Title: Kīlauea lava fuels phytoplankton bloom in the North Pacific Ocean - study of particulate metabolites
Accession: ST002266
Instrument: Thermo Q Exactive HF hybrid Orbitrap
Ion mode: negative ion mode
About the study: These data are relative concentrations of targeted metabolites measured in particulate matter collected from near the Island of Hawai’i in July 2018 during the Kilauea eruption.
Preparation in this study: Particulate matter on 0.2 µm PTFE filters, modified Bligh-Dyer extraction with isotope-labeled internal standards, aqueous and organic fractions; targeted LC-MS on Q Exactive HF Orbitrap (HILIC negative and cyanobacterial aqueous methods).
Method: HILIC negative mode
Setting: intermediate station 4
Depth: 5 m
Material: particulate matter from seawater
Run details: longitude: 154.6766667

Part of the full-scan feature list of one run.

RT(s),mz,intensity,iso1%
672,61.1145,2.4e5,-
672,318.0966,8.2e4,-
672,117.9277,5.6e4,-
672,240.8709,4.1e4,-
673,133.0173,5.5e4,-
673,78.9579,5.2e4,-
673,94.9631,4.9e4,-
673,222.7913,4.3e4,-
673,239.1130,3.6e4,-
674,258.9215,5.6e4,-
674,152.9469,4.8e4,-
674,140.8716,3.9e4,-
675,114.9352,3.0e5,-
675,249.9704,1.8e5,-
676,60.8705,2.5e5,-
676,61.0273,1.0e5,-
676,227.7833,7.9e4,-
676,61.0097,6.9e4,-
676,168.9035,5.8e4,-
676,195.9055,4.9e4,-
676,166.8349,4.9e4,-
676,211.2820,3.6e4,-
677,60.9566,1.1e5,-
677,257.8196,6.1e4,-
677,179.0557,6.0e4,-
677,293.1767,4.9e4,-
677,184.9021,4.7e4,-
677,242.8937,4.5e4,-
678,114.9352,2.6e5,-
678,188.9540,5.6e4,-
678,96.9838,4.6e4,-
679,83.0239,1.7e5,-
679,157.9076,5.2e4,-
680,237.1246,2.1e5,-
680,107.0353,1.7e5,-
680,256.8909,6.8e4,-
680,74.9607,6.4e4,-
680,120.9539,6.1e4,-
680,206.9204,4.8e4,-
681,171.8309,3.4e5,-
681,215.0561,6.2e4,-
681,117.0911,4.6e4,-
681,99.9246,4.6e4,-
681,137.9397,4.2e4,-
681,150.9585,3.8e4,-
682,211.0375,1.6e5,-
682,259.0414,1.3e5,-
682,240.8960,8.7e4,-
682,810.1267,7.9e4,-
682,61.0092,7.7e4,-
682,255.8818,5.8e4,-
683,95.9791,2.2e5,-
683,330.8620,1.6e5,-
683,60.9667,1.3e5,-
683,61.0268,1.2e5,-
683,161.0449,7.7e4,-
683,128.0342,4.9e4,-
684,126.0022,1.3e5,-
684,109.0397,1.0e5,-
684,268.9019,9.2e4,-
684,211.9311,9.1e4,-
685,332.8598,1.6e5,-
685,181.9655,8.2e4,-
685,211.7863,8.1e4,-
685,283.6297,4.8e4,-
686,61.1146,2.8e5,-
686,60.8695,2.2e5,-
686,173.8282,9.9e4,-
687,154.9466,3.6e5,-
687,79.9562,1.6e5,-
687,87.0076,1.0e5,-
687,233.1546,6.3e4,-
687,117.9277,6.1e4,-
687,68.9946,6.0e4,-
687,289.9092,5.9e4,-
687,173.9569,5.7e4,-
688,85.0284,1.5e5,-
688,125.0098,8.1e4,-
688,199.1699,7.1e4,-
688,301.1046,6.7e4,-
688,185.0451,5.3e4,-
688,151.0393,4.8e4,-
689,288.9094,3.1e5,-
689,106.0400,2.6e5,-
689,61.0169,2.5e5,-
689,404.5597,1.5e5,-
689,310.9025,8.1e4,-
689,140.9647,5.8e4,-
690,287.9120,1.2e5,-
690,330.9196,6.2e4,-
690,145.0134,4.0e4,-
690,214.9334,3.9e4,-
690,222.7912,3.9e4,-
691,189.0765,1.1e5,-
691,364.8897,1.1e5,-
691,89.0232,8.2e4,-
691,195.9054,7.4e4,-
691,138.0317,7.3e4,-
691,193.0174,7.0e4,-
691,157.0500,6.2e4,-
691,77.9685,5.8e4,-
691,74.9607,5.3e4,-
691,167.0568,4.4e4,-
691,96.9209,3.6e4,-
693,214.0804,1.7e5,-
693,321.0499,1.1e5,-
693,288.1206,5.5e4,-
693,255.8224,5.7e4,-
694,233.9243,1.1e5,-
694,272.8837,6.5e4,-
694,292.8918,6.0e4,-
695,61.1145,2.7e5,-
695,227.7820,8.5e4,-
695,234.9218,8.5e4,-
695,256.8907,4.9e4,-
695,116.8987,4.3e4,-
696,209.9339,2.5e5,-
697,159.0656,1.2e5,-
697,61.0094,9.6e4,-
697,218.9851,5.1e4,-
698,96.9763,1.5e5,-
698,478.1646,1.1e5,-
699,61.0169,3.1e5,-
699,114.9352,2.5e5,-
699,416.1455,1.5e5,-
699,355.1540,1.2e5,-
699,262.1027,1.1e5,-
699,387.1193,9.8e4,-
699,393.1275,9.1e4,-
699,427.0736,7.6e4,-
699,411.0954,7.0e4,-
699,201.0192,6.2e4,-
700,399.1550,2.5e5,-
700,60.9663,1.9e5,-
700,432.0727,1.7e5,-
700,127.0503,1.0e5,-
700,375.1317,1.0e5,-
700,128.0342,9.4e4,-
700,143.0705,6.0e4,-
700,325.0187,5.9e4,-
701,621.2295,1.6e5,-
701,423.0337,1.3e5,-
701,195.0506,1.2e5,-
701,241.0119,1.1e5,-
701,239.1403,7.7e4,-
701,499.2192,6.9e4,-
701,223.7980,5.0e4,-
701,166.0285,4.8e4,-
702,434.0705,1.7e5,-
702,60.9673,1.5e5,-
702,60.9568,1.5e5,-
702,280.1042,1.3e5,-
702,212.9283,7.9e4,-
702,289.0544,7.3e4,-
702,340.9962,6.6e4,-
703,114.9352,2.2e5,-
703,421.0359,1.2e5,-
703,375.1190,1.0e5,-
703,60.9739,8.6e4,-
703,325.0310,6.6e4,-
703,289.0421,5.7e4,-
704,61.0359,1.3e5,-
704,98.0237,7.5e4,-
704,148.1123,5.3e4,-
704,336.8989,4.5e4,-
705,211.1086,7.0e4,-
706,243.1351,1.1e5,-
706,225.1243,9.8e4,-
706,313.1045,6.8e4,-
706,60.8706,2.0e5,-
706,269.1147,1.7e5,-
706,61.0101,8.8e4,-
706,300.9756,8.4e4,-
706,369.0618,6.3e4,-
706,143.0340,5.3e4,-
706,255.8223,4.1e4,-
707,106.0400,2.2e5,-
707,141.0005,1.3e5,-
707,139.0028,8.0e4,-
708,61.1146,3.0e5,-
708,60.9672,1.9e5,-
708,131.0453,1.5e5,-
708,60.9741,1.1e5,-
708,169.0137,1.0e5,-
708,228.0701,7.8e4,-
708,77.9685,5.4e4,-
708,132.8992,5.3e4,-
709,187.0243,1.3e5,-
709,111.0077,9.2e4,-
709,161.0450,6.2e4,-
709,155.9462,4.1e4,-
710,88.0393,7.0e4,-
710,149.9619,6.3e4,-
710,206.1629,4.0e4,-
711,61.0270,1.3e5,-
711,199.8047,5.3e4,-
711,150.9496,4.8e4,-
712,115.0754,2.8e5,-
712,206.9203,6.6e4,-
712,314.8818,5.7e4,-
712,96.9211,4.4e4,-
713,114.9352,2.8e5,-
713,211.2821,4.9e4,-
713,272.9247,4.6e4,-
714,150.9374,1.2e5,-
715,214.9334,8.7e4,-
715,184.9020,5.4e4,-
715,102.0549,4.3e4,-
716,227.7847,1.1e5,-
716,116.0060,1.0e5,-
716,174.9406,8.3e4,-
716,240.8962,7.2e4,-
716,224.9187,6.0e4,-
716,364.8901,6.0e4,-
716,174.9086,5.2e4,-
716,168.9036,4.7e4,-
716,212.8723,4.7e4,-
717,206.9522,1.3e5,-
717,188.9540,1.0e5,-
717,134.9810,5.9e4,-
718,152.9259,5.5e4,-
718,172.9763,5.2e4,-
719,132.9834,1.6e5,-
719,96.9764,1.4e5,-
719,188.9813,6.6e4,-
720,134.9597,1.4e5,-
720,122.0319,6.3e4,-
721,61.9981,1.2e5,-
721,173.9569,7.7e4,-
722,61.0271,1.5e5,-
722,104.0342,9.0e4,-
722,113.0234,5.5e4,-
722,112.9982,5.5e4,-
722,146.0451,9.2e4,-
722,150.9586,8.4e4,-
723,156.9425,1.6e5,-
723,140.9648,5.9e4,-
723,228.0701,5.2e4,-
724,114.9352,2.9e5,-
724,406.9992,7.4e4,-
725,377.0860,2.6e5,-
725,258.9214,2.4e5,-
725,272.8838,1.7e5,-
725,170.9963,1.5e5,-
725,138.8745,6.8e4,-
726,74.0236,1.9e5,-
726,373.0235,7.4e4,-
727,114.9351,2.3e5,-
727,350.0446,9.5e4,-
727,229.0484,8.1e4,-
727,391.0217,7.3e4,-
727,117.0910,5.6e4,-
727,170.8326,5.5e4,-
728,139.0315,3.5e5,-
728,176.9561,5.9e4,-
729,174.8892,2.5e5,-
729,214.0811,1.5e5,-
729,77.9685,6.5e4,-
730,133.0174,7.5e4,-
730,168.9245,7.4e4,-
731,214.0485,2.4e5,-
731,117.9277,9.9e4,-
731,150.9586,6.3e4,-
731,137.9396,5.7e4,-
732,175.0607,8.8e4,-
732,173.8282,7.9e4,-
733,148.9611,3.6e5,-
733,114.9352,2.4e5,-
733,61.0169,2.2e5,-
733,174.9406,9.7e4,-
733,215.7813,8.5e4,-
734,106.0400,3.7e5,-
734,314.8817,9.5e4,-
734,199.1700,6.6e4,-
734,274.8570,4.3e4,-
735,132.8993,8.6e4,-
735,84.0079,7.0e4,-
735,82.9530,6.8e4,-
736,61.1145,3.4e5,-
736,60.8696,3.2e5,-
736,240.8962,6.4e4,-
736,211.7862,6.0e4,-
736,272.9249,5.1e4,-
737,145.0498,1.3e5,-
737,131.0817,1.2e5,-
738,164.9388,1.4e5,-
738,134.0463,7.8e4,-
738,174.0879,7.1e4,-
738,99.9247,5.9e4,-
738,214.9335,4.7e4,-
739,188.0560,1.5e5,-
739,61.0269,1.5e5,-
739,72.9919,7.0e4,-
739,283.6297,6.2e4,-
740,61.0086,9.6e4,-
741,114.9352,2.5e5,-
741,161.0450,9.1e4,-
741,258.9214,5.5e4,-
741,138.8593,4.3e4,-
742,195.9055,1.1e5,-
743,267.0726,2.1e5,-
743,110.9842,1.8e5,-
743,423.0341,1.1e5,-
745,114.9352,2.5e5,-
745,275.9717,1.1e5,-
745,61.9982,9.2e4,-
745,387.0042,6.9e4,-
745,312.9086,6.7e4,-
746,194.9965,3.5e5,-
746,186.0254,2.8e5,-
746,78.9579,2.4e5,-
746,219.9693,1.7e5,-
746,170.9963,1.5e5,-
746,337.0512,1.3e5,-
746,516.0464,6.3e4,-
746,204.0042,6.1e4,-
747,315.0691,2.8e5,-
747,168.0271,1.9e5,-
747,353.0285,1.8e5,-
747,315.0814,1.4e5,-
747,243.0003,1.2e5,-
747,205.9889,1.1e5,-
747,488.1629,9.5e4,-
747,371.0266,8.5e4,-
747,226.0181,7.2e4,-
748,377.0863,3.3e5,-
748,259.9942,1.7e5,-
748,203.9916,1.6e5,-
748,499.1998,1.2e5,-
749,416.1455,2.1e5,-
749,256.2366,1.6e5,-
749,671.2134,1.2e5,-
749,379.0835,1.0e5,-
749,259.0133,9.8e4,-
749,171.1384,7.7e4,-
750,432.0727,2.0e5,-
750,341.1094,1.7e5,-
750,355.1541,7.9e4,-
750,390.1199,1.7e5,-
752,434.0707,1.8e5,-
752,375.1192,1.2e5,-
752,421.0354,1.1e5,-
752,471.0860,1.0e5,-
752,427.0733,5.5e4,-
752,233.1545,5.4e4,-
752,61.1146,2.9e5,-
752,399.1553,2.6e5,-
753,170.8327,9.8e4,-
753,161.0448,9.4e4,-
754,61.0022,2.2e5,-
754,109.0397,1.4e5,-
754,132.0558,1.4e5,-
755,114.9352,2.7e5,-
755,61.0269,1.4e5,-
755,314.8819,6.1e4,-
756,107.0352,1.7e5,-
756,89.0233,1.0e5,-
756,160.0608,7.3e4,-
756,111.0189,5.3e4,-
757,112.9981,7.6e4,-
758,197.8075,2.0e5,-
758,195.8105,1.7e5,-
758,94.9559,9.4e4,-
758,132.8993,9.2e4,-
758,199.8048,9.1e4,-
758,94.9631,8.4e4,-
759,209.9338,6.3e4,-
759,126.9026,5.5e4,-
760,429.1254,1.1e5,-
761,131.0340,2.3e5,-
761,172.0097,1.0e5,-
761,228.0701,5.1e4,-
762,187.9873,1.6e5,-
762,161.0449,1.6e5,-
762,88.0393,1.1e5,-
762,61.0068,8.9e4,-
762,415.1465,8.0e4,-
763,199.1699,7.2e4,-
764,60.8695,3.2e5,-
764,61.1146,3.2e5,-
764,237.0617,1.2e5,-
764,72.9919,7.4e4,-
764,191.0558,4.9e4,-
765,114.9351,2.2e5,-
765,91.0290,5.7e4,-
766,222.9150,5.9e4,-
766,181.0138,5.4e4,-
767,61.0094,9.7e4,-
767,173.8282,9.4e4,-
769,171.8309,2.9e5,-
769,115.0754,2.8e5,-
769,213.7837,1.4e5,-
770,211.7863,8.5e4,-
771,60.9738,8.3e4,-
771,134.9597,7.6e4,-
771,174.9088,5.5e4,-
773,92.0494,1.2e5,-
773,168.9245,8.8e4,-
773,150.9374,8.3e4,-
773,150.9586,8.2e4,-
